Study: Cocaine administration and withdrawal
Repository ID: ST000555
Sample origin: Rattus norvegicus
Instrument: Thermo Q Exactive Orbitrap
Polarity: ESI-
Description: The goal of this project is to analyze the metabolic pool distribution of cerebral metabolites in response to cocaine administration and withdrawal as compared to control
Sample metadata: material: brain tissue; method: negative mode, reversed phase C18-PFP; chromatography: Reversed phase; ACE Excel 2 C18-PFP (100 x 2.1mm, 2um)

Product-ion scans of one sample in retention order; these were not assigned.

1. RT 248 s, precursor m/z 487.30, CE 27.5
215.89:0.16
305.12:0.22
307.24:0.07
308.31:0.15
323.21:0.54
324.20:0.98
325.34:0.09
326.26:0.06
331.06:0.21
332.27:0.07
359.39:0.07
362.46:0.13
395.06:0.07
399.44:0.20
405.33:0.10
408.29:0.12
414.98:0.06
425.37:0.14
427.02:0.08
428.95:0.08
442.22:0.40
444.04:0.25
453.12:0.14
468.42:0.72
469.32:1.00
470.44:0.42
472.60:0.08
485.70:0.07

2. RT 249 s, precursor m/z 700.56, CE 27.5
676.07:0.84
676.98:0.04
680.04:0.11
680.94:0.02
684.65:0.03
685.90:1.00
686.61:0.28

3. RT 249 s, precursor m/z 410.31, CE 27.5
127.97:0.21
281.15:0.87
282.22:0.21
305.29:0.04
366.20:0.13
367.29:0.03
392.22:1.00
393.26:0.23

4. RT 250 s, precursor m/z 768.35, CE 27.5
220.19:0.15
269.82:0.10
347.21:0.16
396.46:0.14
530.92:0.12
605.25:0.27
606.41:0.27
635.66:0.18
636.39:0.16
640.24:0.42
664.45:0.15
684.63:0.43
690.01:0.16
691.44:0.12
694.60:0.69
715.49:0.19
723.85:0.73
732.64:0.33
736.19:0.31
746.61:0.30
748.69:0.63
750.10:0.15
751.88:1.00
752.65:0.49
754.02:0.13
756.60:0.24
757.72:0.57
760.09:0.15

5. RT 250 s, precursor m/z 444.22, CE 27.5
127.92:0.29
146.07:0.29
194.11:0.02
225.07:0.02
271.20:0.22
272.24:0.03
299.23:0.03
314.24:0.15
315.24:0.65
316.24:0.09
338.25:0.03
354.30:0.08
382.17:0.06
400.22:0.52
401.33:0.09
426.12:1.00
427.32:0.14

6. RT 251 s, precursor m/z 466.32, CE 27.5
149.91:0.04
167.92:1.00
169.13:0.06
253.97:0.02
276.15:0.05
297.18:0.06
299.21:0.54
300.34:0.14
313.10:0.02
337.31:0.03
378.57:0.05
379.38:0.13
380.42:0.03
403.62:0.02
404.24:0.10
405.36:0.03
422.10:0.45
423.23:0.11
430.24:0.03
436.35:0.06
448.13:0.98
449.36:0.15

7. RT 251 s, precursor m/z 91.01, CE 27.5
58.93:0.03
70.97:0.09
88.91:0.03
90.96:1.00

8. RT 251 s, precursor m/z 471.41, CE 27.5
277.44:0.03
321.25:0.05
339.25:0.08
352.26:0.47
353.24:0.12
356.24:0.39
357.18:0.09
366.43:0.02
377.83:0.02
383.36:0.04
392.43:0.03
396.30:1.00
397.35:0.25
409.35:0.63
410.42:0.09
414.32:0.09
415.37:0.03
426.49:0.03
427.38:0.50
428.40:0.16
435.48:0.02
448.40:0.02
453.30:0.45
454.27:0.14

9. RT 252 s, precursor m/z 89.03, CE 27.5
70.74:0.01
88.92:1.00

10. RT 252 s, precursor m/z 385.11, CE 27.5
305.03:1.00
306.05:0.18

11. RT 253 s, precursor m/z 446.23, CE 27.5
127.96:0.26
146.06:0.08
189.06:0.02
255.20:0.03
273.26:0.24
274.30:0.05
316.23:0.04
317.18:0.19
384.32:0.04
401.27:0.04
402.28:0.54
403.32:0.13
407.11:0.03
427.42:0.12
428.28:1.00
429.18:0.27

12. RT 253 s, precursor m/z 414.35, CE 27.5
277.39:0.09
278.29:0.02
294.46:0.02
295.33:0.02
321.31:0.17
333.04:0.04
334.34:0.04
338.06:0.04
339.30:0.87
340.22:0.20
351.33:0.04
352.29:0.57
353.40:0.21
355.06:0.03
357.17:0.11
370.31:0.47
371.39:0.13
395.22:0.03
396.32:1.00
397.30:0.29

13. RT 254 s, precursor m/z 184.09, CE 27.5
57.10:0.14
57.96:0.03
69.07:0.07
70.94:0.04
88.98:0.52
97.08:0.19
101.03:0.09
109.00:0.15
110.14:0.03
122.06:0.02
123.02:0.08
125.08:0.14
132.86:0.05
133.95:0.04
137.09:0.12
138.98:1.00
139.96:0.23
141.08:0.27
152.93:0.09
155.13:0.12
155.87:0.15
162.88:0.06
165.12:0.44
166.08:0.10
167.26:0.12

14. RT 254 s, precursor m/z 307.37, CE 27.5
127.06:0.02
175.14:0.02
203.05:0.02
232.62:0.02
243.10:0.04
245.10:0.96
246.26:0.11
247.03:0.02
250.12:0.02
263.07:0.50
264.19:0.11
271.13:0.03
274.14:0.02
285.70:0.02
288.53:0.07
289.13:1.00
290.15:0.16

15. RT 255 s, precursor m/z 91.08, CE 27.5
58.91:0.03
70.94:0.08
88.95:0.03
90.97:1.00

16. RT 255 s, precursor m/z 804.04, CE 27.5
725.01:0.15
729.31:0.03
734.98:0.09
739.08:0.04
744.80:0.07
746.10:0.03
749.80:0.03
757.90:0.04
759.37:0.05
761.16:0.03
763.55:0.46
767.67:0.17
769.64:0.18
770.49:0.03
773.33:0.71
774.43:0.07
777.27:0.07
777.93:0.05
779.44:1.00
780.37:0.11
783.47:0.47
784.19:0.16
784.94:0.06
788.13:0.34
789.31:0.95
789.92:0.22
790.57:0.06
794.00:0.68

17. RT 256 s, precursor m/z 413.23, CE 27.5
277.28:0.08
294.13:0.04
295.12:0.02
321.20:0.16
326.27:0.02
327.19:0.02
334.42:0.03
337.78:0.02
339.22:1.00
352.30:0.35
354.97:0.04
357.18:0.08
368.52:0.04
369.18:0.05
370.35:0.38
378.22:0.03
395.13:0.05
396.32:0.80

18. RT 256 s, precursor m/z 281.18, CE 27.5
263.17:1.00

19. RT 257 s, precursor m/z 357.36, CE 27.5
277.26:0.12
278.21:0.02
321.23:0.24
322.30:0.04
339.30:1.00
340.21:0.20

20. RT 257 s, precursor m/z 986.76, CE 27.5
795.16:0.08
801.20:0.03
804.30:0.05
819.05:0.11
826.29:0.15
832.32:0.06
833.17:0.03
841.17:0.10
877.17:0.03
916.92:0.07
919.35:0.03
934.45:0.03
935.18:0.05
940.69:0.29
941.57:0.07
949.49:0.43
950.24:0.49
954.15:0.03
955.33:0.20
956.23:0.25
957.26:0.07
957.96:0.04
962.68:0.41
964.24:0.56
965.09:0.88
969.18:0.03
971.50:0.48
972.16:1.00

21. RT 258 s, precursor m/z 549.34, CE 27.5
233.15:0.02
415.38:0.03
463.41:1.00
464.38:0.21
487.35:0.62
488.43:0.19
505.18:0.03
506.15:0.02
531.35:0.47
532.42:0.18

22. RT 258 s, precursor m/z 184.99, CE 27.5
69.04:0.03
88.97:0.06
97.03:0.04
114.88:0.04
123.15:0.06
139.04:0.16
140.09:0.07
141.08:0.26
153.03:0.03
167.00:1.00
185.02:0.28

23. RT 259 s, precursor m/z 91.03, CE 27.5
59.02:0.05
71.00:0.05
88.99:0.03
90.94:1.00

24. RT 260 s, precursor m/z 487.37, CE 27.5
289.36:0.39
311.27:0.11
317.20:0.14
320.13:0.15
324.97:0.19
329.21:0.10
345.04:0.20
361.41:0.62
368.35:0.10
379.90:0.13
387.11:0.19
399.11:0.12
412.31:0.13
414.71:0.39
419.62:0.20
423.18:0.11
424.32:0.24
425.41:0.21
428.16:0.19
442.06:0.97
442.98:0.39
443.94:0.50
444.66:0.15
446.50:0.26
454.36:0.34
468.17:0.58
469.19:1.00
470.28:0.19

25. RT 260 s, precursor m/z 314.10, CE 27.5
183.17:0.23
192.22:0.02
227.04:0.08
269.08:0.11
270.04:1.00
272.90:0.05
296.33:0.03
297.22:0.04

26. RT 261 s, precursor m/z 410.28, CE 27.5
127.95:0.46
129.00:0.02
146.03:0.04
154.16:0.03
252.11:0.08
281.14:1.00
282.17:0.15
319.69:0.02
323.17:0.05
331.30:0.03
341.51:0.02
343.09:0.03
365.26:0.13
366.09:0.18
367.21:0.05
391.31:0.08
392.29:0.12
393.26:0.02

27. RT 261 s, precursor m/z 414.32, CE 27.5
277.22:0.06
295.51:0.02
321.24:0.07
322.27:0.05
334.36:0.02
335.48:0.04
339.27:0.52
340.34:0.08
352.25:0.39
353.29:0.13
355.11:0.09
357.37:0.06
369.32:0.06
370.38:0.38
371.31:0.09
378.43:0.03
385.26:0.02
395.19:0.04
396.32:1.00
397.27:0.23

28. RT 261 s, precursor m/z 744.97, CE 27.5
308.19:0.03
609.22:0.04
636.40:0.02
668.93:0.03
687.55:0.02
697.20:0.06
698.31:0.04
699.55:0.07
700.49:0.03
703.57:0.05
704.55:0.05
709.50:0.05
723.32:0.03
728.97:0.03
733.03:0.04
734.99:1.00
735.78:0.21

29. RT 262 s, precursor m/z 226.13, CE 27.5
166.99:0.04
180.98:0.03
182.09:0.06
184.06:1.00
185.10:0.05

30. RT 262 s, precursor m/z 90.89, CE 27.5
58.82:0.05
71.01:0.09
88.94:0.03
91.07:1.00

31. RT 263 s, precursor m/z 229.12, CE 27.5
110.98:1.00
125.06:0.02
154.95:0.04
167.11:0.05
184.09:0.02
184.87:0.12
188.91:0.28
210.06:0.02
211.00:0.04

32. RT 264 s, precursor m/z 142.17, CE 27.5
71.09:0.01
86.07:0.01
96.87:0.01
99.08:0.02
100.98:0.01
113.04:0.01
122.87:0.02
124.95:0.02
127.00:0.02
128.11:0.01
133.10:0.01
142.15:1.00

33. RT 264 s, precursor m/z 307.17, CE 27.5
233.28:0.06
245.13:0.05
257.12:0.04
259.19:1.00
260.18:0.18
261.18:0.95
262.21:0.14
262.98:0.14
279.12:0.08
289.16:0.08

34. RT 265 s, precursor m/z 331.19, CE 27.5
161.94:0.50
163.00:0.06
189.12:0.06
243.18:0.35
244.25:0.04
251.21:0.02
253.10:0.05
269.15:0.67
270.12:0.11
287.16:1.00
288.31:0.18
312.35:0.03
313.25:0.38
314.27:0.08

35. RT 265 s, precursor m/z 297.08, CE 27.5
235.18:1.00
236.27:0.10
253.23:0.03
278.22:0.09
279.27:0.55
280.18:0.08
281.01:0.04

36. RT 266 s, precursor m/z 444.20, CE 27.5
128.00:0.53
128.89:0.05
145.95:0.75
146.80:0.03
181.06:0.03
194.11:0.04
225.03:0.07
252.88:0.06
271.16:0.33
272.29:0.03
304.04:0.03
313.23:0.04
314.14:0.11
315.19:0.83
316.21:0.08
338.07:0.05
348.98:0.03
355.23:0.05
356.11:0.04
368.01:0.03
382.25:0.07
399.14:0.05
400.32:0.68
401.22:0.13
414.41:0.03
425.57:0.08
426.24:1.00
427.16:0.46

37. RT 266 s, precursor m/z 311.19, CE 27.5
200.14:0.02
232.07:0.19
248.22:0.07
267.17:0.71
268.15:0.10
293.10:1.00
294.17:0.15

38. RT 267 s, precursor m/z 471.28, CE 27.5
153.78:0.25
164.19:0.07
211.25:0.12
304.43:0.08
312.33:0.08
338.24:0.08
341.66:0.07
342.62:0.06
344.24:0.14
351.03:0.08
353.27:0.13
356.17:0.06
382.40:0.12
384.20:0.08
385.51:0.15
394.29:0.12
403.22:0.14
409.01:0.30
411.57:0.06
426.53:0.40
427.24:0.29
428.11:0.55
444.61:0.06
448.19:0.14
452.72:0.56
453.34:1.00
454.61:0.27
455.39:0.09

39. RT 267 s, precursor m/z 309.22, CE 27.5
247.19:1.00
248.20:0.18
265.20:0.04
291.19:0.54
292.20:0.09

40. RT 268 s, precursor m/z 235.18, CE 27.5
78.93:1.00
108.01:0.02
143.05:0.02
171.20:0.04
177.03:0.04
180.30:0.03
181.12:0.03
191.08:0.32
192.07:0.07
197.10:0.07
203.03:0.05
206.54:0.05
207.24:0.06
212.14:0.06
216.25:0.02
217.07:0.07
219.33:0.05
220.25:0.43
221.08:0.03

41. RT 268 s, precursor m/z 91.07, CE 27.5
59.02:0.04
70.90:0.04
88.91:0.04
91.03:1.00

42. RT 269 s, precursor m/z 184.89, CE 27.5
56.99:0.02
68.88:0.11
72.66:0.06
80.70:0.02
89.07:0.32
96.86:0.37
101.77:0.03
108.29:0.04
114.65:0.38
122.93:0.10
125.09:0.06
126.93:0.09
129.92:0.03
138.96:0.12
140.17:0.46
141.07:0.66
145.70:0.08
153.19:0.02
156.13:0.02
164.09:0.10
166.01:0.09
166.97:1.00
168.95:0.03
184.97:0.53

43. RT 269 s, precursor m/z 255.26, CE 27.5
103.00:0.12
122.96:0.09
141.08:0.09
147.18:0.49
148.20:0.08
167.16:0.13
168.10:0.09
179.01:0.23
194.15:0.12
195.28:0.19
197.16:0.14
198.02:0.14
207.86:0.13
209.18:0.10
209.97:0.10
211.03:0.59
212.26:0.19
220.15:0.09
222.14:0.37
223.11:0.32
227.55:0.24
228.32:0.08
235.36:0.11
236.86:0.84
237.98:0.24
239.25:0.22
250.93:0.16
255.16:1.00

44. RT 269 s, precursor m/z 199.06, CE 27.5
73.75:0.03
83.20:0.03
99.11:0.12
135.24:0.02
137.05:0.08
139.19:0.02
152.03:0.04
153.09:0.31
154.15:0.08
155.08:0.48
156.08:0.03
157.25:0.04
165.95:0.05
167.07:0.40
170.30:0.05
180.42:0.07
181.07:1.00
182.02:0.15
183.12:0.08
199.09:0.60

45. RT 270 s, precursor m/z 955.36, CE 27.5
488.57:0.03
526.47:0.02
618.46:0.09
619.46:0.05
642.42:0.19
643.33:0.05
772.85:0.11
835.35:0.03
853.31:0.02
878.25:0.02
892.41:0.03
910.15:0.03
923.25:0.03
924.11:0.07
924.83:0.08
926.13:0.04
928.83:0.38
929.79:0.08
930.68:0.08
931.62:0.12
933.39:0.33
934.12:0.15
934.76:0.06
936.93:0.09
937.63:1.00
938.40:0.90
940.06:0.07

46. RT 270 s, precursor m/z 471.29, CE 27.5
149.38:0.03
161.96:0.05
195.13:0.10
291.05:0.04
329.42:0.03
356.34:0.07
358.03:0.05
385.25:0.07
390.25:0.04
395.37:0.07
396.43:0.05
397.17:0.07
400.47:0.05
402.17:0.04
408.37:0.09
423.48:0.04
426.27:0.28
427.33:0.10
428.23:0.04
428.96:0.04
431.25:0.05
433.05:0.03
435.67:0.04
439.42:0.13
452.65:0.17
453.33:1.00
454.33:0.22
471.10:0.04

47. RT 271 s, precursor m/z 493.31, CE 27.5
373.26:0.49
374.31:0.15
449.35:0.03
457.30:0.14
458.29:0.04
475.26:1.00
476.24:0.28

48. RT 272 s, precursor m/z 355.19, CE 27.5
163.11:0.10
177.07:0.16
189.11:0.13
191.16:0.10
201.13:0.10
203.09:0.09
205.06:0.06
212.99:0.11
215.07:0.09
217.16:0.06
229.15:0.12
231.03:0.07
255.15:0.07
269.05:0.12
277.27:0.08
279.24:0.06
281.18:0.14
283.31:0.15
305.29:0.36
306.29:0.07
307.17:0.64
308.34:0.19
309.17:0.82
310.28:0.32
311.16:1.00
312.28:0.18
337.17:0.95
338.28:0.15

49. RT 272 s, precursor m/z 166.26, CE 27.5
58.95:0.02
86.97:0.03
88.04:0.05
96.78:0.06
101.07:0.04
102.85:0.02
121.03:0.19
122.94:0.53
124.13:0.05
125.10:0.02
136.20:0.07
136.92:0.29
138.22:0.05
139.11:0.03
146.90:0.02
148.88:1.00
150.00:0.07
151.17:0.06
152.00:0.03
157.07:0.62
157.75:0.16
166.00:0.49

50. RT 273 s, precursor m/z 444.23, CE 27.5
127.97:0.38
146.07:0.66
146.98:0.02
181.02:0.09
182.12:0.04
187.10:0.03
224.99:0.18
253.11:0.05
271.13:0.36
272.33:0.14
278.30:0.03
296.36:0.03
314.22:0.31
315.22:0.25
316.28:0.04
338.35:0.02
351.22:0.03
355.34:0.05
356.47:0.04
381.83:0.07
382.46:0.07
383.31:0.04
398.96:0.18
400.36:0.88
401.27:0.21
425.22:0.10
426.25:1.00
427.26:0.36

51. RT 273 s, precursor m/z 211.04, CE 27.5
154.05:1.00
167.07:0.46
